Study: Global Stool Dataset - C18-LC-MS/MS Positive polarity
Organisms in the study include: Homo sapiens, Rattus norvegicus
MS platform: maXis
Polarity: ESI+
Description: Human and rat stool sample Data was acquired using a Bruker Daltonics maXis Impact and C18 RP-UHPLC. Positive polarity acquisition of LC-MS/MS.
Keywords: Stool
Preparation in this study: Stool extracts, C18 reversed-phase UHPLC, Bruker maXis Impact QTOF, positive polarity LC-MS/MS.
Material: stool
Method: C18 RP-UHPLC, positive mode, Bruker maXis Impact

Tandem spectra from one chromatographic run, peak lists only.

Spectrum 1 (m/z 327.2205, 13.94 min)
m/z 163.1376: 8
m/z 186.2198: 9
m/z 207.1147: 12
m/z 214.0794: 10
m/z 219.0786: 9
m/z 222.8488: 10
m/z 228.8906: 14
m/z 233.8860: 17
m/z 238.9236: 9
m/z 239.8801: 9
m/z 241.0792: 12
m/z 243.8788: 9
m/z 265.2285: 9
m/z 282.2088: 9
m/z 299.8707: 15
m/z 309.1910: 9
m/z 325.2077: 9
m/z 327.2190: 100

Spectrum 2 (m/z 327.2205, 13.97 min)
m/z 111.0777: 10
m/z 115.9615: 10
m/z 116.9800: 8
m/z 132.9962: 9
m/z 150.9655: 8
m/z 158.9656: 8
m/z 176.8577: 8
m/z 183.1216: 8
m/z 195.1010: 8
m/z 207.1107: 8
m/z 215.1045: 9
m/z 215.8869: 12
m/z 235.8878: 18
m/z 245.0678: 13
m/z 256.2470: 9
m/z 284.2809: 9
m/z 325.2107: 12
m/z 327.2159: 100

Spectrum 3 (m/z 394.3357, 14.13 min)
m/z 118.0767: 1
m/z 134.0918: 16
m/z 135.0938: 2
m/z 252.1635: 1
m/z 282.2134: 1
m/z 322.2444: 3
m/z 323.2502: 3
m/z 324.2542: 2
m/z 394.3353: 100

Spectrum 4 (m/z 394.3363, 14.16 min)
m/z 134.0925: 21
m/z 135.0957: 3
m/z 322.2422: 3
m/z 323.2499: 4
m/z 324.2481: 1
m/z 394.3359: 100

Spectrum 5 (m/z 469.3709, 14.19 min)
m/z 95.0803: 10
m/z 141.0481: 10
m/z 185.0740: 12
m/z 193.0792: 10
m/z 216.9126: 11
m/z 222.9911: 14
m/z 224.0669: 10
m/z 235.8945: 14
m/z 271.1364: 14
m/z 292.1826: 10
m/z 332.1783: 10
m/z 346.2429: 13
m/z 372.2111: 12
m/z 457.8096: 10
m/z 466.5239: 28
m/z 467.2184: 10
m/z 467.3633: 10
m/z 469.3761: 100

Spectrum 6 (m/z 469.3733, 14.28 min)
m/z 140.0794: 12
m/z 161.0218: 13
m/z 163.9075: 16
m/z 169.9839: 13
m/z 170.9545: 12
m/z 245.9393: 13
m/z 270.9562: 12
m/z 284.8041: 17
m/z 299.0482: 16
m/z 299.1513: 12
m/z 311.1194: 16
m/z 366.0851: 13
m/z 398.8598: 17
m/z 413.3316: 13
m/z 459.1798: 12
m/z 466.3935: 12
m/z 467.5103: 13
m/z 469.3721: 100

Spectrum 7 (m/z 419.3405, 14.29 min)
m/z 99.0410: 3
m/z 111.0448: 3
m/z 125.0524: 8
m/z 141.0497: 7
m/z 146.9763: 9
m/z 152.9780: 3
m/z 153.0500: 100
m/z 154.0538: 7
m/z 204.0155: 3
m/z 223.1243: 4
m/z 232.0423: 3
m/z 239.0790: 4
m/z 253.0761: 4
m/z 262.1234: 4
m/z 321.1340: 13
m/z 325.1945: 4
m/z 349.2082: 4
m/z 419.3363: 14

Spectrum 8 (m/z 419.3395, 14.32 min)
m/z 111.0392: 10
m/z 125.0522: 7
m/z 126.0430: 7
m/z 132.9838: 7
m/z 137.0218: 7
m/z 141.0497: 10
m/z 153.0498: 100
m/z 154.0504: 19
m/z 162.9930: 7
m/z 173.0089: 6
m/z 184.9742: 7
m/z 198.9872: 8
m/z 251.2677: 7
m/z 288.1200: 7
m/z 321.1301: 13
m/z 375.2390: 9
m/z 417.2657: 9
m/z 419.3372: 20

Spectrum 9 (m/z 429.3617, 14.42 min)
m/z 139.0723: 12
m/z 163.1053: 16
m/z 165.0853: 100
m/z 166.0869: 20
m/z 167.0616: 17
m/z 177.0876: 22
m/z 187.1371: 10
m/z 191.1018: 14
m/z 191.1383: 12
m/z 192.1005: 10
m/z 201.1192: 17
m/z 205.1164: 19
m/z 206.1118: 11
m/z 217.1571: 10
m/z 219.1318: 18
m/z 275.1994: 11
m/z 427.3022: 13
m/z 429.3593: 16

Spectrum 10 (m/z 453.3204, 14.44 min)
m/z 141.0153: 5
m/z 186.9748: 6
m/z 187.0304: 100
m/z 188.0334: 11
m/z 189.0380: 6
m/z 191.9956: 6
m/z 228.0270: 7
m/z 230.1360: 5
m/z 299.1383: 6
m/z 348.9673: 6
m/z 385.1817: 5
m/z 396.3598: 6
m/z 413.2639: 8
m/z 413.3085: 6
m/z 426.1562: 5
m/z 433.1895: 5
m/z 436.1774: 6
m/z 450.2248: 6

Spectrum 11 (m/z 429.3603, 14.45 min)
m/z 135.0767: 9
m/z 137.0562: 8
m/z 137.0901: 9
m/z 149.0893: 17
m/z 163.1051: 16
m/z 165.0858: 100
m/z 166.0900: 11
m/z 173.1254: 9
m/z 175.1066: 9
m/z 177.0841: 26
m/z 177.1201: 8
m/z 187.1056: 8
m/z 191.1001: 24
m/z 201.1179: 12
m/z 205.1169: 32
m/z 219.1332: 12
m/z 233.1462: 10
m/z 429.3617: 13

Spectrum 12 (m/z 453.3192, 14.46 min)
m/z 123.1431: 5
m/z 155.0278: 8
m/z 155.9498: 7
m/z 165.0497: 6
m/z 187.0303: 100
m/z 188.0356: 14
m/z 205.0380: 9
m/z 207.0475: 5
m/z 208.0497: 5
m/z 216.1083: 5
m/z 309.1733: 5
m/z 313.0932: 5
m/z 320.2631: 5
m/z 355.0979: 5
m/z 360.0067: 5
m/z 361.2032: 5
m/z 395.1649: 5
m/z 453.3197: 10

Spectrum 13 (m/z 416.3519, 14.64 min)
m/z 122.0711: 5
m/z 123.0753: 4
m/z 135.0737: 6
m/z 137.0552: 6
m/z 138.0617: 5
m/z 150.0633: 31
m/z 151.0706: 100
m/z 152.0754: 18
m/z 153.0757: 5
m/z 163.0706: 5
m/z 164.0762: 5
m/z 165.0848: 5
m/z 173.0893: 5
m/z 177.0867: 7
m/z 191.1000: 16
m/z 192.1018: 5
m/z 205.1203: 6
m/z 416.3522: 28

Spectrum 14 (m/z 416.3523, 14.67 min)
m/z 119.0876: 5
m/z 121.0588: 6
m/z 122.0699: 5
m/z 135.0723: 6
m/z 137.0569: 9
m/z 150.0626: 30
m/z 151.0707: 100
m/z 152.0758: 20
m/z 163.0728: 5
m/z 164.0765: 7
m/z 167.0836: 4
m/z 177.0847: 5
m/z 178.0888: 6
m/z 191.0982: 22
m/z 205.1155: 5
m/z 346.2800: 4
m/z 414.3631: 5
m/z 416.3551: 21

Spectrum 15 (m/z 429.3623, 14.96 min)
m/z 135.0780: 7
m/z 149.0891: 13
m/z 159.1097: 8
m/z 163.0695: 7
m/z 163.1067: 14
m/z 164.0794: 17
m/z 165.0862: 100
m/z 166.0908: 11
m/z 175.1080: 11
m/z 177.0868: 30
m/z 191.1008: 28
m/z 201.1176: 8
m/z 204.1010: 9
m/z 205.1159: 25
m/z 233.1480: 7
m/z 303.2271: 7
m/z 401.3315: 9
m/z 429.3620: 18

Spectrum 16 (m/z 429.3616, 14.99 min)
m/z 105.0066: 9
m/z 128.0533: 11
m/z 131.0852: 11
m/z 137.0874: 9
m/z 149.0915: 12
m/z 163.1083: 12
m/z 164.0805: 17
m/z 165.0867: 100
m/z 175.1087: 11
m/z 177.0826: 11
m/z 177.1260: 13
m/z 187.1415: 14
m/z 191.1017: 18
m/z 205.1214: 27
m/z 219.1317: 17
m/z 261.1802: 9
m/z 275.1948: 9
m/z 427.3063: 11

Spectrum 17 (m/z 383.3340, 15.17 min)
m/z 111.0349: 9
m/z 115.9602: 12
m/z 174.1143: 16
m/z 178.8903: 9
m/z 187.1202: 69
m/z 188.1234: 9
m/z 188.9962: 9
m/z 189.1356: 9
m/z 199.1199: 9
m/z 213.1221: 10
m/z 213.1408: 8
m/z 217.0908: 8
m/z 266.1063: 9
m/z 318.1290: 9
m/z 368.3051: 35
m/z 369.3172: 9
m/z 381.1463: 10
m/z 383.3350: 100

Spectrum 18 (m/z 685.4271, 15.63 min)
m/z 151.0738: 3
m/z 164.9121: 3
m/z 410.1948: 5
m/z 411.3128: 3
m/z 419.2399: 4
m/z 424.2527: 3
m/z 454.9384: 4
m/z 496.2699: 4
m/z 511.2880: 3
m/z 541.4660: 3
m/z 553.3296: 3
m/z 584.3796: 3
m/z 593.8017: 3
m/z 619.4541: 3
m/z 630.1364: 3
m/z 650.4459: 3
m/z 683.4610: 3
m/z 685.4263: 100

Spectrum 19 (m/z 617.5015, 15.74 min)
m/z 125.1341: 12
m/z 133.0994: 14
m/z 135.0789: 13
m/z 141.9847: 10
m/z 181.8225: 11
m/z 321.2347: 87
m/z 322.0500: 10
m/z 322.2383: 19
m/z 323.0925: 9
m/z 340.2538: 10
m/z 343.2081: 12
m/z 409.1853: 9
m/z 435.4917: 12
m/z 482.8751: 11
m/z 544.5978: 10
m/z 547.2498: 11
m/z 600.7296: 11
m/z 617.5042: 100

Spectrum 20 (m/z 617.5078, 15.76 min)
m/z 123.1475: 2
m/z 215.0266: 3
m/z 288.7528: 3
m/z 317.1002: 3
m/z 321.0378: 3
m/z 321.1575: 3
m/z 321.2363: 66
m/z 322.1714: 2
m/z 322.2407: 20
m/z 323.2440: 4
m/z 323.7396: 2
m/z 385.1798: 2
m/z 399.2805: 3
m/z 413.1860: 3
m/z 556.8287: 3
m/z 613.6408: 3
m/z 615.4549: 3
m/z 617.5056: 100

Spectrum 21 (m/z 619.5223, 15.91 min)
m/z 214.9831: 7
m/z 254.1035: 8
m/z 267.1795: 8
m/z 320.2552: 8
m/z 323.2515: 50
m/z 331.7068: 9
m/z 345.2333: 9
m/z 357.0141: 8
m/z 426.0695: 8
m/z 577.1149: 8
m/z 611.2165: 10
m/z 613.7844: 8
m/z 616.4318: 8
m/z 616.9451: 8
m/z 617.4175: 8
m/z 617.5115: 8
m/z 617.6168: 9
m/z 619.5212: 100

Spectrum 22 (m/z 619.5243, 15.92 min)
m/z 237.1036: 6
m/z 247.1992: 7
m/z 253.8818: 7
m/z 323.2529: 56
m/z 324.2516: 7
m/z 325.2600: 8
m/z 340.1737: 6
m/z 345.2777: 6
m/z 371.2527: 6
m/z 417.2451: 6
m/z 451.0433: 6
m/z 518.1125: 6
m/z 537.2713: 8
m/z 540.9358: 7
m/z 617.5139: 8
m/z 617.5805: 6
m/z 617.7948: 8
m/z 619.5201: 100

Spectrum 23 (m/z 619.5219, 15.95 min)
m/z 131.0847: 10
m/z 196.1472: 10
m/z 245.1253: 9
m/z 249.1250: 9
m/z 252.8788: 9
m/z 323.2518: 66
m/z 324.2538: 11
m/z 395.1690: 10
m/z 411.1609: 10
m/z 449.1261: 10
m/z 475.9950: 9
m/z 487.0609: 11
m/z 512.1394: 8
m/z 541.0007: 8
m/z 612.3870: 9
m/z 617.4553: 10
m/z 617.5143: 9
m/z 619.5206: 100

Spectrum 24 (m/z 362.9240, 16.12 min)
m/z 90.9722: 8
m/z 109.0883: 11
m/z 158.9620: 100
m/z 159.9602: 9
m/z 160.0281: 11
m/z 167.9893: 12
m/z 170.9687: 10
m/z 207.1750: 9
m/z 220.0876: 10
m/z 226.9470: 31
m/z 228.0916: 13
m/z 228.9510: 10
m/z 272.1448: 9
m/z 293.0764: 10
m/z 302.1152: 13
m/z 321.1849: 10
m/z 361.1340: 15
m/z 361.1837: 9

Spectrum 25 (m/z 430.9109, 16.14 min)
m/z 65.9668: 5
m/z 90.9768: 11
m/z 91.9817: 5
m/z 135.9818: 4
m/z 153.0821: 5
m/z 158.9625: 100
m/z 159.0000: 6
m/z 159.9621: 4
m/z 165.1274: 4
m/z 179.9731: 4
m/z 226.9490: 49
m/z 240.1162: 4
m/z 247.0934: 4
m/z 294.9254: 6
m/z 317.1827: 5
m/z 382.0898: 5
m/z 413.1753: 4
m/z 416.4180: 5

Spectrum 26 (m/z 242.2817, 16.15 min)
m/z 85.0817: 9
m/z 100.1085: 28
m/z 102.1318: 10
m/z 130.1552: 19
m/z 142.1563: 100
m/z 143.1595: 14
m/z 171.1091: 9
m/z 184.2026: 25
m/z 186.0881: 15
m/z 186.2182: 28
m/z 187.2321: 14
m/z 198.1319: 9
m/z 198.2271: 10
m/z 201.0102: 12
m/z 203.0904: 9
m/z 214.1276: 10
m/z 228.1607: 9
m/z 242.2809: 77

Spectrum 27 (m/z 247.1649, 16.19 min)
m/z 107.0591: 12
m/z 124.0865: 100
m/z 125.0871: 10
m/z 148.0858: 35
m/z 149.0882: 7
m/z 165.1129: 19
m/z 189.1119: 5

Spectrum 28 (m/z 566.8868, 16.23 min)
m/z 93.9599: 6
m/z 106.9607: 6
m/z 136.9343: 6
m/z 158.9634: 62
m/z 159.9662: 6
m/z 161.0209: 5
m/z 169.1082: 7
m/z 184.0714: 6
m/z 218.1347: 6
m/z 218.9251: 5
m/z 226.9491: 100
m/z 227.9627: 7
m/z 239.1846: 6
m/z 289.9144: 5
m/z 350.1424: 6
m/z 403.1931: 6
m/z 473.0399: 5
m/z 542.9561: 5

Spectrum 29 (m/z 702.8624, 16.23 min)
m/z 111.0447: 6
m/z 158.9631: 33
m/z 159.9640: 6
m/z 181.0499: 6
m/z 184.0721: 18
m/z 226.9497: 100
m/z 291.9827: 6
m/z 294.9383: 9
m/z 306.8994: 6
m/z 362.9265: 14
m/z 365.1975: 6
m/z 419.2107: 7
m/z 427.8712: 8
m/z 430.9113: 11
m/z 582.0704: 6
m/z 682.4281: 7
m/z 683.0618: 6
m/z 699.9975: 6

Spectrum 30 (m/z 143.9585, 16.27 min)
m/z 51.0763: 11
m/z 98.9597: 17
m/z 100.9592: 8
m/z 103.9539: 44
m/z 108.9644: 12
m/z 113.9714: 9
m/z 116.9699: 17
m/z 118.9412: 10
m/z 118.9686: 33
m/z 121.9661: 100
m/z 121.9903: 11
m/z 122.9680: 10
m/z 126.9632: 8
m/z 128.0516: 8
m/z 128.9607: 10
m/z 131.9623: 48
m/z 132.9631: 7
m/z 133.9574: 16

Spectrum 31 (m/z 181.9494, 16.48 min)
m/z 97.9416: 8
m/z 97.9697: 100
m/z 100.9317: 14
m/z 108.0698: 7
m/z 108.9613: 9
m/z 113.9641: 16
m/z 114.9597: 11
m/z 118.9413: 32
m/z 120.0232: 7
m/z 124.9441: 7
m/z 126.9664: 9
m/z 128.9346: 11
m/z 128.9664: 8
m/z 136.9532: 7
m/z 138.9563: 11
m/z 141.9565: 24
m/z 155.9690: 12
m/z 159.9697: 8

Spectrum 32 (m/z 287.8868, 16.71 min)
m/z 113.9083: 36
m/z 131.9734: 24
m/z 150.9823: 27
m/z 152.9502: 32
m/z 156.8661: 23
m/z 156.8943: 38
m/z 161.0056: 25
m/z 161.8841: 27
m/z 172.8650: 49
m/z 180.8907: 27
m/z 186.8978: 27
m/z 190.8725: 77
m/z 201.8645: 30
m/z 208.8821: 100
m/z 220.9013: 32
m/z 222.8597: 35
m/z 226.8913: 63
m/z 254.8876: 28
